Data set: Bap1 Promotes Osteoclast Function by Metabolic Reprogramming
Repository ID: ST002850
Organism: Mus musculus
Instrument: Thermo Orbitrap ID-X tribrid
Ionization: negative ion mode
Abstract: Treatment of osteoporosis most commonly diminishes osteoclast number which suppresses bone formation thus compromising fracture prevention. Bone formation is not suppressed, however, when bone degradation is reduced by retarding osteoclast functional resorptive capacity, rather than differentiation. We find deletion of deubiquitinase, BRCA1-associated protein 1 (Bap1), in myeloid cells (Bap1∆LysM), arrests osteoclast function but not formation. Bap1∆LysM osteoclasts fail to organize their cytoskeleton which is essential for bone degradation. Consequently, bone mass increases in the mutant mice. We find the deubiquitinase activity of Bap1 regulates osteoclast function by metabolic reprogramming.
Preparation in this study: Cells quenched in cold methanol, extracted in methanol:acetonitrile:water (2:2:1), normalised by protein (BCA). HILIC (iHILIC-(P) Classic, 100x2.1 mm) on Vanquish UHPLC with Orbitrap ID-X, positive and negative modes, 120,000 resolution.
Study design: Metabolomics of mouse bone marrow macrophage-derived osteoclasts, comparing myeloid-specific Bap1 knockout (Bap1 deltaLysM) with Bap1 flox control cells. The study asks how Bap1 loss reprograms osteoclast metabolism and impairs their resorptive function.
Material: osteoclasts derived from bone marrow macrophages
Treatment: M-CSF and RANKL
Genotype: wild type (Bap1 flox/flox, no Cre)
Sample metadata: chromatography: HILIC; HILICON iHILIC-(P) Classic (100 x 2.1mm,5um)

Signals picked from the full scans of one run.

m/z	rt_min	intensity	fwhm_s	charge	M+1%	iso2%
134.047	4.65	2.8e4	30	-	-	-
740.894	4.65	1.8e4	11	2	68	-
100.986	4.65	9.8e3	53	-	-	-
102.020	4.65	7.5e3	35	-	-	-
329.219	4.65	4.3e3	9	-	-	-
173.045	4.65	3.3e3	39	-	-	-
493.592	4.65	3.1e3	9	-	-	-
359.157	4.65	2.6e3	29	-	-	-
246.017	4.65	2.0e3	16	-	-	-
255.075	4.65	2.0e3	7	-	-	-
242.080	4.68	2.3e4	9	-	-	-
740.887	4.68	1.4e4	13	2	85	-
147.030	4.68	1.3e4	46	-	-	-
211.001	4.68	1.3e4	11	-	-	-
219.099	4.68	7.8e3	11	-	-	-
391.210	4.68	6.8e3	11	-	-	-
235.954	4.68	6.7e3	34	-	-	-
255.230	4.68	6.3e3	14	-	-	-
273.121	4.68	6.0e3	9	-	-	-
167.058	4.68	5.3e3	51	-	-	-
188.068	4.68	4.5e3	11	-	-	-
216.063	4.68	3.1e3	9	-	-	-
108.045	4.68	2.6e3	43	-	-	-
145.062	4.68	2.5e3	7	-	-	-
573.307	4.68	1.9e3	7	-	-	-
288.120	4.71	1.0e4	9	-	-	-
215.033	4.71	9.8e3	13	-	-	-
161.045	4.71	7.9e3	23	-	-	-
411.188	4.71	5.6e3	13	-	-	-
259.105	4.71	3.6e3	11	-	-	-
422.683	4.71	3.6e3	9	-	-	-
218.078	4.71	3.2e3	21	-	-	-
497.212	4.71	2.9e3	9	-	-	-
160.949	4.71	2.8e3	43	-	-	-
233.103	4.71	1.8e3	18	-	-	-
585.342	4.71	1.8e3	9	-	-	-
173.957	4.71	1.4e3	16	-	-	-
93.009	4.74	3.6e4	20	-	-	-
89.025	4.74	2.5e4	11	-	-	-
130.931	4.74	2.2e4	20	-	-	-
242.052	4.74	9.6e3	11	-	-	-
361.007	4.74	6.4e3	7	-	-	-
482.064	4.74	4.6e3	9	-	-	-
343.235	4.74	4.4e3	7	-	-	-
212.835	4.74	3.8e3	41	-	-	-
283.030	4.74	3.7e3	9	-	-	-
414.272	4.74	3.4e3	7	-	-	-
371.241	4.74	3.2e3	11	-	-	-
421.724	4.74	3.2e3	11	-	-	-
214.833	4.74	3.0e3	22	-	-	-
217.030	4.74	2.9e3	9	-	-	-
125.024	4.74	2.7e3	48	-	-	-
105.046	4.74	2.5e3	20	-	-	-
94.984	4.74	2.3e3	22	-	-	-
103.015	4.74	2.0e3	21	-	-	-
203.056	4.74	1.8e3	34	-	-	-
272.089	4.74	1.4e3	13	-	-	-
784.153	4.77	1.5e4	9	-	-	-
113.024	4.77	6.3e3	26	-	-	-
190.018	4.77	3.6e3	11	-	-	-
161.082	4.77	2.1e3	22	-	-	-
117.046	4.77	2.0e3	38	-	-	-
176.056	4.80	2.1e4	12	-	-	-
784.142	4.80	1.8e4	9	1	27	-
179.056	4.80	1.3e4	14	-	-	-
158.046	4.80	8.2e3	11	-	-	-
71.014	4.80	6.8e3	21	-	-	-
74.991	4.80	4.6e3	26	-	-	-
239.140	4.80	4.1e3	51	-	-	-
205.072	4.80	4.1e3	34	-	-	-
146.025	4.80	3.4e3	62	-	-	-
444.283	4.80	3.3e3	7	-	-	-
485.309	4.80	3.1e3	11	-	-	-
137.024	4.80	2.4e3	48	-	-	-
111.056	4.80	2.4e3	9	-	-	-
115.030	4.80	2.3e3	11	-	-	-
213.113	4.80	1.3e3	11	-	-	-
391.571	4.83	2.5e4	11	2	24	-
101.024	4.83	2.4e4	43	1	7	-
114.936	4.83	2.4e4	14	-	-	-
121.041	4.83	1.4e4	57	-	-	-
341.146	4.83	1.4e4	11	-	-	-
529.187	4.83	1.2e4	10	-	-	-
318.061	4.83	7.0e3	12	-	-	-
141.021	4.83	6.2e3	26	-	-	-
174.957	4.83	6.0e3	44	-	-	-
127.897	4.83	5.4e3	43	-	-	-
112.040	4.83	4.1e3	86	-	-	-
169.087	4.83	3.6e3	19	-	-	-
146.926	4.83	2.9e3	19	-	-	-
346.155	4.83	2.3e3	7	-	-	-
133.052	4.83	2.1e3	14	-	-	-
271.228	4.83	1.8e3	32	-	-	-
153.092	4.83	1.7e3	14	-	-	-
565.174	4.86	3.1e4	7	1	24	-
565.177	4.86	3.1e4	9	1	24	-
103.004	4.86	3.0e4	12	-	-	-
592.191	4.86	1.7e4	12	1	32	-
309.097	4.86	1.6e4	7	-	-	-
304.066	4.86	1.4e4	12	-	-	-
529.191	4.86	1.1e4	12	-	-	-
150.042	4.86	9.1e3	10	-	-	-
148.040	4.86	8.2e3	55	-	-	-
874.273	4.86	6.9e3	7	1	51	-
220.083	4.86	6.4e3	14	-	-	-
325.090	4.86	5.5e3	9	-	-	-
123.056	4.86	5.4e3	62	-	-	-
70.521	4.86	5.2e3	12	-	-	-
120.057	4.86	5.2e3	57	-	-	-
371.094	4.86	5.1e3	12	-	-	-
92.022	4.86	4.8e3	57	-	-	-
143.071	4.86	4.0e3	57	-	-	-
126.056	4.86	3.9e3	16	-	-	-
503.175	4.86	3.9e3	9	-	-	-
589.209	4.86	3.9e3	10	-	-	-
519.185	4.86	3.8e3	16	-	-	-
171.139	4.86	3.4e3	23	-	-	-
101.061	4.86	3.1e3	55	-	-	-
474.222	4.86	2.7e3	11	-	-	-
157.052	4.86	2.7e3	19	-	-	-
117.056	4.86	2.5e3	36	-	-	-
194.059	4.86	2.3e3	10	-	-	-
146.036	4.86	1.7e3	21	-	-	-
170.046	4.89	2.9e4	9	-	-	-
98.025	4.89	2.5e4	18	-	-	-
96.977	4.89	2.1e4	21	-	-	-
282.075	4.89	1.5e4	7	-	-	-
874.287	4.89	9.3e3	9	1	38	-
77.025	4.89	7.4e3	14	-	-	-
308.118	4.89	7.2e3	10	-	-	-
308.082	4.89	6.8e3	12	-	-	-
613.174	4.89	5.3e3	10	-	-	-
70.522	4.89	5.3e3	10	-	-	-
126.031	4.89	5.1e3	189	-	-	-
318.149	4.89	4.9e3	12	-	-	-
133.015	4.89	4.2e3	10	-	-	-
231.099	4.89	3.7e3	12	-	-	-
133.041	4.89	3.6e3	62	-	-	-
257.240	4.89	3.0e3	102	-	-	-
138.987	4.89	2.8e3	43	-	-	-
185.118	4.89	2.6e3	51	-	-	-
100.004	4.89	2.5e3	23	-	-	-
149.047	4.89	2.3e3	24	-	-	-
140.046	4.89	2.0e3	16	-	-	-
94.013	4.89	1.9e3	34	-	-	-
68.579	4.92	1.9e4	10	-	-	-
68.580	4.92	1.2e4	9	-	-	-
625.193	4.92	1.2e4	16	1	40	-
77.025	4.92	1.1e4	12	-	-	-
269.249	4.92	7.5e3	12	-	-	-
900.288	4.92	7.4e3	7	-	-	-
199.170	4.92	6.6e3	55	-	-	-
639.189	4.92	6.4e3	12	-	-	-
519.189	4.92	4.7e3	14	-	-	-
77.015	4.92	4.7e3	23	-	-	-
567.276	4.92	4.5e3	9	-	-	-
297.244	4.92	3.9e3	30	-	-	-
68.691	4.92	3.4e3	7	-	-	-
142.041	4.92	3.3e3	7	-	-	-
127.040	4.92	3.0e3	71	-	-	-
458.263	4.92	2.9e3	15	-	-	-
227.129	4.92	2.5e3	23	-	-	-
227.165	4.92	2.5e3	23	-	-	-
148.061	4.92	2.3e3	18	-	-	-
148.052	4.92	2.3e3	19	-	-	-
113.989	4.92	2.3e3	48	-	-	-
154.051	4.92	2.2e3	18	-	-	-
79.030	4.92	2.2e3	53	-	-	-
113.055	4.92	2.1e3	30	-	-	-
107.050	4.92	2.1e3	17	-	-	-
131.071	4.92	1.9e3	21	-	-	-
158.036	4.92	1.8e3	25	-	-	-
202.079	4.92	1.5e3	14	-	-	-
292.167	4.95	2.8e4	10	-	-	-
116.928	4.95	2.2e4	14	-	-	-
330.080	4.95	2.1e4	12	-	-	-
330.061	4.95	2.1e4	9	-	-	-
281.249	4.95	1.7e4	57	1	19	-
98.061	4.95	1.1e4	14	-	-	-
115.051	4.95	1.1e4	58	-	-	-
408.024	4.95	9.5e3	10	-	-	-
412.072	4.95	6.8e3	17	-	-	-
68.578	4.95	6.3e3	10	-	-	-
334.095	4.95	4.8e3	12	-	-	-
69.009	4.95	4.7e3	12	-	-	-
125.036	4.95	4.5e3	64	-	-	-
150.056	4.95	3.9e3	21	-	-	-
168.078	4.95	3.3e3	9	-	-	-
141.067	4.95	2.9e3	19	-	-	-
210.038	4.95	2.7e3	12	-	-	-
487.289	4.95	2.7e3	10	-	-	-
123.902	4.98	3.3e4	23	-	-	-
93.009	4.98	3.2e4	9	-	-	-
486.714	4.98	3.1e4	7	2	37	-
308.109	4.98	3.0e4	12	-	-	-
170.046	4.98	2.8e4	5	-	-	-
83.025	4.98	2.5e4	14	-	-	-
173.496	4.98	1.5e4	37	-	-	-
344.075	4.98	1.5e4	12	-	-	-
125.900	4.98	1.3e4	57	-	-	-
